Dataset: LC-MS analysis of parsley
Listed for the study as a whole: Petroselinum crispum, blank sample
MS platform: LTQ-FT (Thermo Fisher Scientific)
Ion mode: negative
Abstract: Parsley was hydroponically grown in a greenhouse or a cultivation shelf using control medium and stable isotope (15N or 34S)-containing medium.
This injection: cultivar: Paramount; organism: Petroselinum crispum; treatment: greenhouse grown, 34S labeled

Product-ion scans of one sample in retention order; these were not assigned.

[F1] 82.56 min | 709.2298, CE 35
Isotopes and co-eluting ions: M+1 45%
223.7638;5 279.2331;35 315.7159;11 425.0023;11 471.1806;55 515.1710;100 516.4091;5 608.7359;5 649.9973;27 697.9749;7

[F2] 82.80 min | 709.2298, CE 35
226.1951;11 242.9288;15 279.2331;100 296.9963;22 317.0172;22 424.9920;19 471.1783;28 515.1746;69 629.2544;17 649.9813;69

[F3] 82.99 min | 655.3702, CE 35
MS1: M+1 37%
249.1861;12 405.1759;16 423.1874;100 469.2168;3

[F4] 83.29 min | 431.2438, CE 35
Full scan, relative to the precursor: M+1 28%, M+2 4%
145.0295;100 146.0328;80 147.0343;16 205.0097;12 308.0428;7 312.8021;15 315.7195;18 329.7307;11 373.7296;7 427.3740;7

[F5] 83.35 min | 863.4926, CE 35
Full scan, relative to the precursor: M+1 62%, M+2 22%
251.1275;20 337.7987;18 368.0191;21 522.5443;17 630.7430;17 649.9691;100 650.9838;22 716.0526;22 736.7888;18 779.8058;21

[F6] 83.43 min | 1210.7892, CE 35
396.3873;15 400.6829;16 495.2966;19 526.2709;18 650.0079;100 691.5919;16 691.8432;15 835.0388;24 835.1993;19 974.0700;21

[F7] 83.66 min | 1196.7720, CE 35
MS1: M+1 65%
650.0123;100 690.6378;65 782.0565;23 782.2064;25 789.3025;43 850.0081;61 920.8485;49 1004.5548;36 1105.0178;51 1182.7058;23

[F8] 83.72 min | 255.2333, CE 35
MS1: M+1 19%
237.2219;1 255.2329;100

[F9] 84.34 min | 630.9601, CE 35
256.7847;61 331.0486;65 404.7694;54 409.2323;79 516.3889;74 525.8253;63 552.8699;69 568.3574;56 581.5341;53 596.2712;100

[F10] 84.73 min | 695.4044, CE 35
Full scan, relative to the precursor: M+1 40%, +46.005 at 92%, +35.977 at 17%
264.8832;7 267.0585;7 279.2330;100 401.8018;7 415.2260;43 433.2386;28 441.9883;24 463.2162;12 630.9590;7 677.3916;30

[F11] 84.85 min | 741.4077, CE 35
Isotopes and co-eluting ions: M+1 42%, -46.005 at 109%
253.2189;10 262.2943;8 277.2180;29 279.2327;15 370.2728;8 409.2458;21 439.1436;7 449.8299;7 505.2581;100 613.7410;7

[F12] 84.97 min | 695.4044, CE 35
279.2329;100 280.2385;12 315.7120;11 409.2530;15 415.0383;8 415.2257;46 433.2350;33 463.2147;10 635.9062;8 677.3975;23
